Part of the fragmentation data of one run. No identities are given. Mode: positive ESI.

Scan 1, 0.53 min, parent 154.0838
moderate [10-50%]: [119.0547; 128.0723; 135.0322; 135.9452; 136.0137]
intense [>50%]: [110.0347; 154.0844]

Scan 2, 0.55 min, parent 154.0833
faint [<10%]: [125.0930; 128.0564; 140.9767]
moderate [10-50%]: [110.0419; 136.0078; 147.0362]
intense [>50%]: [154.0843]

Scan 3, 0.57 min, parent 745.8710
faint [<10%]: [154.0933; 202.0687; 314.0578; 372.0624; 479.1714; 559.6545; 587.9494; 614.7700; 678.0114]
moderate [10-50%]: [86.0997; 133.1088; 360.9670; 745.8810]
intense [>50%]: [132.1011]

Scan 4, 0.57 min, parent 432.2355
faint [<10%]: [127.0083; 158.0515; 210.1121; 250.1250; 257.1121; 294.1460; 300.9231; 301.1350; 302.1480]
moderate [10-50%]: [132.1014; 188.0617; 224.0800]
intense [>50%]: [319.1534; 337.1695]

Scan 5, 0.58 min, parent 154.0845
moderate [10-50%]: [101.0353; 136.0089]
intense [>50%]: [110.0327]

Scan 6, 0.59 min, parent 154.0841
moderate [10-50%]: [88.0751; 126.0926; 128.0451; 135.0503; 136.0128]
intense [>50%]: [110.0331; 154.0837]

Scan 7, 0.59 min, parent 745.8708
faint [<10%]: [87.8638; 133.1028; 225.0127; 318.9504; 341.0095; 360.9720; 421.0040; 430.9801; 614.7917; 615.6081; 745.8806]
moderate [10-50%]: [86.0956; 233.0564]
intense [>50%]: [132.1021]

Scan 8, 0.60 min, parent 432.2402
faint [<10%]: [153.0256; 206.0700; 230.0975; 310.1511; 375.1443]
moderate [10-50%]: [132.1024; 170.0498; 188.0596; 204.0876; 224.0791; 301.1452; 320.1611; 337.1619]
intense [>50%]: [319.1548]

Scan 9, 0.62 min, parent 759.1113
faint [<10%]: [122.0668; 139.0947; 331.9516; 415.9790; 457.9726; 475.9930; 477.9904; 540.0060; 558.0212; 624.0334]
moderate [10-50%]: [121.0644; 138.0916; 623.0302]
intense [>50%]: [622.0277]

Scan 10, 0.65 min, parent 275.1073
faint [<10%]: [115.0846; 122.0950; 144.0647; 168.0600; 185.1156; 193.0398; 195.1156; 230.1390; 248.0537; 256.1159]
moderate [10-50%]: [121.0653; 144.1171; 230.1593]
intense [>50%]: [275.1095]

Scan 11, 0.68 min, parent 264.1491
faint [<10%]: [98.0973; 131.0587; 133.1046; 134.1107; 201.1309; 247.1359]
moderate [10-50%]: [86.0968; 182.1155; 200.1278; 218.1433; 228.1196; 264.1451]
intense [>50%]: [132.1009; 246.1335]

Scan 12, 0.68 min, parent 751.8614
faint [<10%]: [331.9565; 332.6543; 351.9584; 393.9675; 475.9951; 478.9945; 540.0071; 558.0117; 621.9334; 624.0262]
moderate [10-50%]: [121.0648; 138.0903; 623.0378]
intense [>50%]: [622.0287]

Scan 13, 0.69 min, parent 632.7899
faint [<10%]: [192.0547; 314.9579; 319.9720; 342.9573; 469.8747; 614.7766; 615.7820]
moderate [10-50%]: [234.0613; 318.9554; 361.9690; 487.8739; 632.7844]
intense [>50%]: [233.0558; 360.9684]

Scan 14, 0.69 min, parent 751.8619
faint [<10%]: [103.1237; 122.0681; 129.0498; 139.0956; 219.0255; 254.9250; 288.9374; 378.3246; 475.9908; 540.0027]
moderate [10-50%]: [121.0654; 138.0891; 623.0337]
intense [>50%]: [622.0286]

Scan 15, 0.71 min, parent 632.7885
faint [<10%]: [189.0616; 192.0527; 234.0593; 269.0143; 300.9457; 318.9557; 319.9479; 361.9666; 487.8715; 615.7767; 632.7900]
moderate [10-50%]: [614.7744]
intense [>50%]: [233.0564; 360.9677]

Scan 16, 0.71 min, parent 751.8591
faint [<10%]: [129.0533; 139.0917; 393.9679; 455.9894; 477.9903; 497.3403; 540.0051; 622.1807; 623.0289; 751.8546]
moderate [10-50%]: [122.0685; 622.0296]
intense [>50%]: [121.0650; 138.0916]

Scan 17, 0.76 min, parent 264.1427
faint [<10%]: [86.0949; 128.1076; 129.0196; 131.0573; 201.1363; 229.1235; 237.0746]
moderate [10-50%]: [182.1175; 218.1407; 228.1244; 247.1383; 264.1429]
intense [>50%]: [200.1273; 246.1346]

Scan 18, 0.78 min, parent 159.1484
faint [<10%]: [103.1247; 106.9930; 113.9615; 115.9729; 117.9357; 128.9469; 131.0844; 131.9755; 135.9435; 138.0317]
moderate [10-50%]: [86.0949; 142.1232]
intense [>50%]: [159.1492]

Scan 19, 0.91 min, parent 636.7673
moderate [10-50%]: [118.9574; 159.0520; 192.0524; 193.0533; 233.0570; 234.0600; 314.9673; 363.4250; 507.3411; 633.7571; 634.2631]
intense [>50%]: [360.9725; 361.9693; 362.9731]

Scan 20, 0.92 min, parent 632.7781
faint [<10%]: [148.0404; 189.0669; 234.0581; 318.9571; 362.9748; 487.8696; 488.8765; 615.7812]
moderate [10-50%]: [192.0529; 233.0559; 361.9692; 614.7766; 632.7864]
intense [>50%]: [360.9674]

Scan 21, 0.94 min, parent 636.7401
moderate [10-50%]: [193.0548; 233.0523; 235.0652; 314.9616; 315.9494; 486.8595; 493.1343; 550.0795; 622.0948; 633.7556]
intense [>50%]: [234.0596; 360.9720; 361.9708; 362.9736]

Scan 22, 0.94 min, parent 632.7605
faint [<10%]: [148.0388; 174.0419; 187.0517; 189.0638; 234.0587; 318.9576; 487.8759; 488.8773; 615.7783]
moderate [10-50%]: [192.0533; 361.9697; 614.7780]
intense [>50%]: [233.0560; 360.9675]

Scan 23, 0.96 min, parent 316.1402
intense [>50%]: [121.0602; 130.0836; 158.9765; 171.1122; 174.0905; 185.1000; 195.0895; 225.1157; 229.1059; 256.1223; 270.1433; 270.9879; 279.0262; 296.1109]

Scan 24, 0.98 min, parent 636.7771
moderate [10-50%]: [187.0444; 193.0574; 234.0575; 235.0591; 317.9497; 318.9602; 362.9778; 489.8922; 615.7861; 616.7808; 633.7436]
intense [>50%]: [233.0557; 360.9680; 361.9721]

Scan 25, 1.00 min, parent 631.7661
faint [<10%]: [148.0407; 189.0653; 192.0539; 219.0415; 234.0610; 314.9620; 318.9560; 362.9742; 487.8753; 615.7764]
moderate [10-50%]: [233.0559; 361.9681; 614.7761]
intense [>50%]: [360.9677]

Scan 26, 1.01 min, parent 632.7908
faint [<10%]: [148.0394; 187.0503; 192.0523; 215.0464; 234.0581; 314.9610; 318.9545; 487.8722; 615.7798]
moderate [10-50%]: [233.0555; 361.9714; 614.7776; 632.7854]
intense [>50%]: [360.9680]

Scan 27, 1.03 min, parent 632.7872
faint [<10%]: [187.0527; 192.0536; 219.0360; 234.0601; 235.0598; 318.9568; 319.9605; 342.9597; 487.8733; 614.7781; 632.7845]
moderate [10-50%]: [361.9711]
intense [>50%]: [233.0553; 360.9680]

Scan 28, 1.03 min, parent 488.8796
faint [<10%]: [149.0390; 252.9413; 257.0095; 264.0527; 268.8413; 270.1024; 277.9542; 390.1713; 401.2669]
moderate [10-50%]: [193.0612; 236.0764; 259.0313; 353.8845]
intense [>50%]: [235.0702]

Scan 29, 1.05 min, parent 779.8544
faint [<10%]: [146.0174; 156.0446; 167.0821; 287.9485; 326.9607; 423.8772; 614.7672; 636.7523; 742.0485; 779.8510]
moderate [10-50%]: [120.0793; 157.0809; 360.9735]
intense [>50%]: [166.0854]

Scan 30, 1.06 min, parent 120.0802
faint [<10%]: [91.0554; 93.0556; 96.9959; 102.0485; 104.0544; 115.0050]
moderate [10-50%]: [103.0565]
intense [>50%]: [120.0803]

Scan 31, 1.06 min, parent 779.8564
faint [<10%]: [130.9447; 149.0626; 157.0461; 168.0944; 169.0594; 314.9733; 360.9699; 622.0483; 632.7794; 633.7642; 636.7427]
moderate [10-50%]: [167.0912]
intense [>50%]: [120.0813; 166.0854]

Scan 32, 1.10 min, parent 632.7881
faint [<10%]: [148.0368; 189.0636; 192.0539; 219.0406; 234.0583; 318.9544; 362.9722; 487.8703; 615.7811; 632.7886]
moderate [10-50%]: [233.0556; 361.9697; 614.7741]
intense [>50%]: [360.9681]

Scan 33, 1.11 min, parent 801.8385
faint [<10%]: [180.1791; 190.1058; 269.9378; 314.9565; 603.2609; 626.7465; 632.7885; 637.7653]
moderate [10-50%]: [262.0325; 278.1752; 360.9664; 534.8497; 636.6676]
intense [>50%]: [636.7577]

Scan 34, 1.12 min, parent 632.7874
faint [<10%]: [148.0394; 187.0495; 189.0626; 192.0529; 234.0610; 318.9557; 362.9729; 487.8729; 614.7764; 615.7880; 632.7896]
moderate [10-50%]: [233.0556; 361.9691]
intense [>50%]: [360.9685]

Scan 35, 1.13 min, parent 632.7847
faint [<10%]: [148.0384; 187.0514; 189.0640; 192.0527; 219.0418; 234.0585; 314.9610; 318.9581; 487.8718; 632.7883]
moderate [10-50%]: [233.0559; 361.9692; 614.7768]
intense [>50%]: [360.9673]

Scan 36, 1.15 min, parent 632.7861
faint [<10%]: [148.0351; 187.0518; 192.0300; 192.0527; 234.0581; 314.9624; 318.9553; 362.9721; 487.8710; 632.7864]
moderate [10-50%]: [361.9709; 614.7777]
intense [>50%]: [233.0557; 360.9670]

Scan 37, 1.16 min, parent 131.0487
moderate [10-50%]: [84.9593; 86.0955; 131.0468]
intense [>50%]: [103.0536]

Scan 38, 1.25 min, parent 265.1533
faint [<10%]: [112.0869; 131.0536; 132.0519; 136.0635; 167.0896; 176.0224; 191.0174; 200.1175; 238.0168; 239.0484]
moderate [10-50%]: [100.0749; 121.0849]
intense [>50%]: [120.0805; 166.0856]

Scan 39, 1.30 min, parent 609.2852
faint [<10%]: [136.0398; 166.0841; 168.0723; 214.0749; 248.0376; 250.0384; 362.9858; 367.0678; 424.1279; 501.5737]
moderate [10-50%]: [233.0563; 317.1378; 360.9727]
intense [>50%]: [316.1379]

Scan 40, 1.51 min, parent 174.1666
faint [<10%]: [103.1210; 155.1579; 165.0459]
moderate [10-50%]: [77.0090; 88.0749; 97.0597; 100.0777; 115.0757; 156.1093; 157.1385]
intense [>50%]: [86.0972; 156.1396]

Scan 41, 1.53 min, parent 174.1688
faint [<10%]: [104.1247; 113.9415; 129.0248; 144.9941; 149.9589; 157.1491]
moderate [10-50%]: [84.9579; 100.0783; 103.1204; 147.0347; 165.0437; 174.1661]
intense [>50%]: [86.0952; 156.1378]

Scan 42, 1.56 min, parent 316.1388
faint [<10%]: [112.0426; 116.0734; 169.1015; 199.1004; 209.0891; 246.0430; 265.0013; 271.1938; 287.0357; 309.0341]
moderate [10-50%]: [147.0768; 157.1346; 314.1004]
intense [>50%]: [316.1385]

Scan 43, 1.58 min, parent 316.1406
faint [<10%]: [157.1293; 167.9488; 172.0983; 185.1285; 198.9912; 199.0686; 214.9260; 231.0058; 256.1464; 264.1404; 282.8662]
moderate [10-50%]: [251.0444; 282.1990]
intense [>50%]: [316.1365]

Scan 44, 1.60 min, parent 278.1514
faint [<10%]: [137.1024; 168.1022; 187.1170; 191.0791; 196.1276; 278.1527]
moderate [10-50%]: [145.0710; 214.1431; 215.1463; 232.1641; 242.1366; 243.1415; 261.1568]
intense [>50%]: [260.1483]

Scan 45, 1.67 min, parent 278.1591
faint [<10%]: [130.0567; 132.0963; 140.1060; 156.0985; 173.1317; 196.1358; 214.8100; 224.1153; 260.1130]
moderate [10-50%]: [145.0723; 214.1461; 242.1385; 261.1503]
intense [>50%]: [260.1494]

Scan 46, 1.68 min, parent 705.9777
faint [<10%]: [283.8982; 285.9400; 289.9392; 441.0154; 544.8830; 615.4946; 622.0333; 626.1785; 679.7303]
moderate [10-50%]: [86.0961; 602.0223; 644.4009; 705.9834]
intense [>50%]: [644.0113]

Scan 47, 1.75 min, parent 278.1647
faint [<10%]: [121.1062; 128.1055; 145.0717; 156.0905; 178.1186; 243.1474; 266.9471]
moderate [10-50%]: [86.0955; 214.1438; 215.1470; 232.1516; 242.1381; 261.1533]
intense [>50%]: [260.1499]

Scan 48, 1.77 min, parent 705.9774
faint [<10%]: [232.9205; 323.8720; 357.0674; 367.9250; 403.3878; 415.8149; 613.9103; 618.0015; 645.0364; 645.1576]
moderate [10-50%]: [86.0993; 602.0302; 705.9811]
intense [>50%]: [644.0121]

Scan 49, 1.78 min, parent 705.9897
faint [<10%]: [84.9119; 552.7621; 629.9364]
moderate [10-50%]: [86.0989; 186.9589; 267.0082; 324.9930; 439.2005; 487.1032; 602.0235; 603.0202; 641.0642; 645.0190]
intense [>50%]: [644.0050]

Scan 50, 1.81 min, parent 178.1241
faint [<10%]: [84.9556; 91.0460; 131.0023; 136.0930; 149.0087; 154.9407]
moderate [10-50%]: [119.0531; 132.0040]
intense [>50%]: [178.1213]

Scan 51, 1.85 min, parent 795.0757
faint [<10%]: [174.0536; 195.0136; 415.4290; 433.9669; 441.5151; 445.1795; 623.0083; 719.1059; 751.9567]
moderate [10-50%]: [177.0055; 622.0234; 645.0146; 705.9862]
intense [>50%]: [644.0118]

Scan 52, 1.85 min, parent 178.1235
faint [<10%]: [84.9577; 95.0647; 104.0043; 120.0521; 121.0659; 128.9491; 146.9612; 150.0227; 167.0261]
moderate [10-50%]: [119.0490; 131.0186; 149.0130; 153.9692]
intense [>50%]: [178.1228]

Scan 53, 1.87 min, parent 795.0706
faint [<10%]: [167.0184; 177.0072; 210.0508; 441.4445; 530.8661; 566.1131; 566.7866; 648.5820; 704.4995; 752.0013]
moderate [10-50%]: [174.0540; 645.0048; 705.9899]
intense [>50%]: [644.0123]

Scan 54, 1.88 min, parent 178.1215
faint [<10%]: [84.9595; 116.0693; 119.0518; 136.9271; 149.0076; 159.0676; 167.0316; 168.0294]
moderate [10-50%]: [131.0009]
intense [>50%]: [178.1216]

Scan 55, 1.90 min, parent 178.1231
faint [<10%]: [74.9745; 84.9495; 90.9498; 91.0547; 98.9668; 100.0753; 119.0495; 130.9987; 131.0395; 167.0066; 167.0260; 176.1228]
intense [>50%]: [178.1237]

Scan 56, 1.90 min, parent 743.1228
faint [<10%]: [205.0566; 373.9675]
moderate [10-50%]: [122.0930; 136.9551; 199.0342; 252.9255; 350.9715; 382.4478; 541.6896; 558.0198; 623.0285; 625.5988; 643.9983]
intense [>50%]: [622.0286]

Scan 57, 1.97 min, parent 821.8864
moderate [10-50%]: [313.9710; 374.9857; 398.8422; 449.0198; 500.8795; 528.8763; 560.9038; 626.7702; 656.7842; 730.8262; 780.8814; 804.8729]
intense [>50%]: [803.8804; 821.8903]

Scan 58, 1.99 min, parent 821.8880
moderate [10-50%]: [374.9822; 413.8136; 500.8758; 528.8765; 560.8956; 602.9152; 626.7612; 652.9781; 656.7870; 730.8303; 779.8831; 804.8778]
intense [>50%]: [803.8773; 821.8887]

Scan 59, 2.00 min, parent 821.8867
moderate [10-50%]: [321.1076; 374.9820; 449.0220; 451.8283; 500.8800; 528.8790; 542.8900; 575.9250; 602.9156; 626.7810; 730.8234; 804.8742]
intense [>50%]: [803.8761; 821.8895]

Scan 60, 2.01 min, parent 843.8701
faint [<10%]: [220.1194; 331.0371; 522.0001; 604.9561; 662.4099; 685.1720]
moderate [10-50%]: [266.9742; 413.8212; 528.8889; 602.9023; 603.9136; 624.1708; 688.8907]
intense [>50%]: [843.8672]

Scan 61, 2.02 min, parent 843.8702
faint [<10%]: [476.1820; 507.0494; 523.7729; 542.8997; 559.0378; 586.2042; 822.8882]
moderate [10-50%]: [455.0005; 528.8723; 602.9043; 622.0315; 693.9875; 840.8715]
intense [>50%]: [843.8701]

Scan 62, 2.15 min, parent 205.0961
faint [<10%]: [84.0795; 115.0369; 127.0948; 143.0704; 144.0791; 147.0634; 158.0800; 159.0928; 168.0757; 189.0758]
moderate [10-50%]: [118.0663; 146.0610; 205.0965]
intense [>50%]: [188.0704]

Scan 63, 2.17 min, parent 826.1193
faint [<10%]: [206.1065; 413.9779; 455.9914; 475.9868; 515.5360; 540.0070; 558.0217; 620.2983; 624.0464; 644.0137]
moderate [10-50%]: [188.0704; 205.0966; 623.0326]
intense [>50%]: [622.0281]

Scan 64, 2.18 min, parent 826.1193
faint [<10%]: [146.0574; 189.0689; 206.0978; 243.9415; 353.9560; 393.9704; 415.9743; 455.9843; 540.0093; 624.0345]
moderate [10-50%]: [188.0694; 205.0978; 623.0330]
intense [>50%]: [622.0275]

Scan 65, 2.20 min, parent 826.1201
faint [<10%]: [146.0601; 189.0740; 206.0999; 413.9776; 455.9889; 475.9938; 477.9861; 540.0030; 558.0132; 621.9427]
moderate [10-50%]: [188.0702; 205.0970; 623.0323]
intense [>50%]: [622.0289]

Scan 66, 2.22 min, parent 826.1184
faint [<10%]: [144.0786; 146.0589; 189.0715; 206.1003; 331.9554; 393.9667; 475.9965; 477.9891; 540.0038; 624.0396]
moderate [10-50%]: [188.0702; 205.0978; 623.0330]
intense [>50%]: [622.0300]

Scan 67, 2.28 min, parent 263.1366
faint [<10%]: [84.0442; 122.0740; 147.1141; 152.1103; 159.0924; 165.0987; 204.8887; 216.1494; 246.9682; 247.1071; 257.1001; 261.1774]
moderate [10-50%]: [263.1367]
intense [>50%]: [261.1303]

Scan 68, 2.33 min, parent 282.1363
intense [>50%]: [97.0548; 110.0965; 118.0927; 120.9934; 121.0615; 154.0860; 155.0392; 176.1114; 181.0862; 188.0683; 204.0559; 238.0893; 266.1453; 272.1318]

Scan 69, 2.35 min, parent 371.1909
faint [<10%]: [194.8725; 214.0406; 219.9379; 225.1294; 231.0661; 247.9309; 283.1545; 291.9489; 293.1551; 311.1739; 369.1306; 369.2004]
moderate [10-50%]: [187.1779]
intense [>50%]: [371.1944]

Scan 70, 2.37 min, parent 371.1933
faint [<10%]: [140.0708; 142.0847; 159.0816; 197.1069; 205.9625; 285.1570; 288.0664; 288.6993; 310.0807; 326.1856; 343.1606; 369.1427]
moderate [10-50%]: [84.0803]
intense [>50%]: [371.1938]

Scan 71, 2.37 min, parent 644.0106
faint [<10%]: [199.1124; 220.1009; 296.0255; 329.9551; 522.1841; 533.2344; 564.3113; 564.7807; 573.1476; 608.2816; 641.5107]
moderate [10-50%]: [269.1670; 521.1461]
intense [>50%]: [644.0134]

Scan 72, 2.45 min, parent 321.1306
faint [<10%]: [100.9853; 137.1028; 156.0987; 212.0582; 212.0908; 247.1419; 265.1884; 291.0780; 303.1409; 304.1169; 305.0615]
moderate [10-50%]: [261.1361]
intense [>50%]: [319.1355; 321.1328]

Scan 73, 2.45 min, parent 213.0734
faint [<10%]: [84.0791; 85.1006; 114.0682; 129.1038; 157.0613; 161.0431; 168.0965; 177.1298; 209.8466]
moderate [10-50%]: [167.1192; 182.0811; 194.1167; 195.1211]
intense [>50%]: [213.0720]

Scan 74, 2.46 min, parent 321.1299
faint [<10%]: [159.1056; 236.0885; 261.1294; 262.1299; 267.2048; 279.1417; 318.1819; 318.8499; 319.0631; 319.2229]
moderate [10-50%]: [321.1342]
intense [>50%]: [319.1357]

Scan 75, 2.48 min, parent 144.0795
faint [<10%]: [83.0866; 122.0252; 136.9888]
moderate [10-50%]: [117.0697; 128.0504]
intense [>50%]: [144.0799]

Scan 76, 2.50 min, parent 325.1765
faint [<10%]: [129.1005; 168.0405; 189.1060; 200.0468; 206.0852; 208.1122; 209.0481; 213.1236; 230.1006; 291.0874; 306.1833; 323.1476]
intense [>50%]: [207.1123; 325.1744]

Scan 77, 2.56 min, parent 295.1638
faint [<10%]: [136.0749; 167.0766; 181.0847; 196.1129; 200.0667; 247.1508; 248.0771; 275.0955; 276.0992; 288.1335]
moderate [10-50%]: [183.0679; 184.0754; 195.1106]
intense [>50%]: [295.1658]

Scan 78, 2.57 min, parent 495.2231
moderate [10-50%]: [148.0765; 177.1713; 221.1487; 260.9815; 264.9807; 277.1947; 283.1860; 311.1144; 315.1236; 349.1377; 488.2200; 492.1442; 493.2475]
intense [>50%]: [495.2184]

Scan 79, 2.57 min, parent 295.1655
moderate [10-50%]: [136.0778; 137.1046; 154.0627; 158.1119; 183.0674; 184.0736; 195.1107; 200.0703; 216.1019; 259.0998; 275.0941; 277.1193]
intense [>50%]: [276.1049; 295.1644]

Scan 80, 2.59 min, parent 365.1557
faint [<10%]: [87.9560; 156.1398; 175.0879; 178.1488; 232.1085; 249.1240; 251.1456; 291.1837; 342.2027; 348.1458; 349.1880; 363.1631]
moderate [10-50%]: [182.0851]
intense [>50%]: [365.1559]

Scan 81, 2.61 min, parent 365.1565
faint [<10%]: [120.0818; 150.0420; 159.0906; 181.0687; 182.0777; 207.0501; 223.1634; 224.1590; 251.0883; 272.1338; 305.1569; 306.1634]
intense [>50%]: [363.1634; 365.1581]

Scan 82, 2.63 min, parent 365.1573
faint [<10%]: [305.1565; 306.1570]
moderate [10-50%]: [365.1582]
intense [>50%]: [363.1629]

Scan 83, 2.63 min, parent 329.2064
faint [<10%]: [87.0436; 90.0631; 107.0725; 116.0705; 134.0899; 178.1138; 221.1363; 239.1505; 283.1779; 329.2098]
moderate [10-50%]: [177.1120]
intense [>50%]: [89.0590; 133.0850; 327.2019]

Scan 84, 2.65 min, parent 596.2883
faint [<10%]: [130.0818; 134.8247; 188.0727; 307.0924; 349.0906; 394.2032; 396.0110; 423.2320; 450.0638; 453.2450; 526.4896; 594.2856]
moderate [10-50%]: [393.2091]
intense [>50%]: [596.2893]

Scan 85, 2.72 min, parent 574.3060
faint [<10%]: [126.0541; 144.0658; 161.0638; 183.0795; 186.0762; 206.0942; 277.0966; 371.2223; 390.6976; 409.1766; 574.3088]
moderate [10-50%]: [204.0857; 390.1994]
intense [>50%]: [205.0909]

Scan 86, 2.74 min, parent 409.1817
faint [<10%]: [100.9927; 102.0556; 207.0865; 212.0787; 213.0752; 251.0782; 277.0990; 349.1857; 371.2192; 393.1786; 395.7094; 401.1931]
moderate [10-50%]: [407.1924]
intense [>50%]: [409.1826]

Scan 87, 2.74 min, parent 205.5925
faint [<10%]: [119.0007; 148.0600; 152.0603; 162.0671; 171.0884; 174.0708; 181.0389]
moderate [10-50%]: [126.0460; 139.0513; 145.0169; 163.0281; 189.0439]
intense [>50%]: [161.0660; 183.0782]

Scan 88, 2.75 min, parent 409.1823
faint [<10%]: [320.1321; 407.1205]
moderate [10-50%]: [349.1815]
intense [>50%]: [407.1886; 409.1850]

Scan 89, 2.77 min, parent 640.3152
faint [<10%]: [89.0582; 133.0873; 184.0762; 202.0908; 206.0883; 271.0281; 278.1154; 459.2960; 481.2571; 482.0945]
moderate [10-50%]: [371.2327; 437.2302; 638.3618]
intense [>50%]: [640.3141]

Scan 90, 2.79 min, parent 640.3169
faint [<10%]: [89.0582; 133.0862; 204.0869; 205.0864; 206.0902; 371.2280; 417.2589; 438.2415; 459.2818; 460.2864; 481.2629; 638.3578]
moderate [10-50%]: [437.2361]
intense [>50%]: [640.3144]

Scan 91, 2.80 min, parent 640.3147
faint [<10%]: [89.0587; 133.0869; 177.1100; 204.0870; 205.0887; 371.2275; 438.2382; 459.2820; 460.2831; 481.2649; 482.2604; 638.3605]
moderate [10-50%]: [437.2342]
intense [>50%]: [640.3141]

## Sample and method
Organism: Homo sapiens
Mass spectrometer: maXis
Study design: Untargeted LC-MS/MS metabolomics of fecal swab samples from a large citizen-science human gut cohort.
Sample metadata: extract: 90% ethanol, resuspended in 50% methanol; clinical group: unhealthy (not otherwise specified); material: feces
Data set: AmericanGut3K dataset
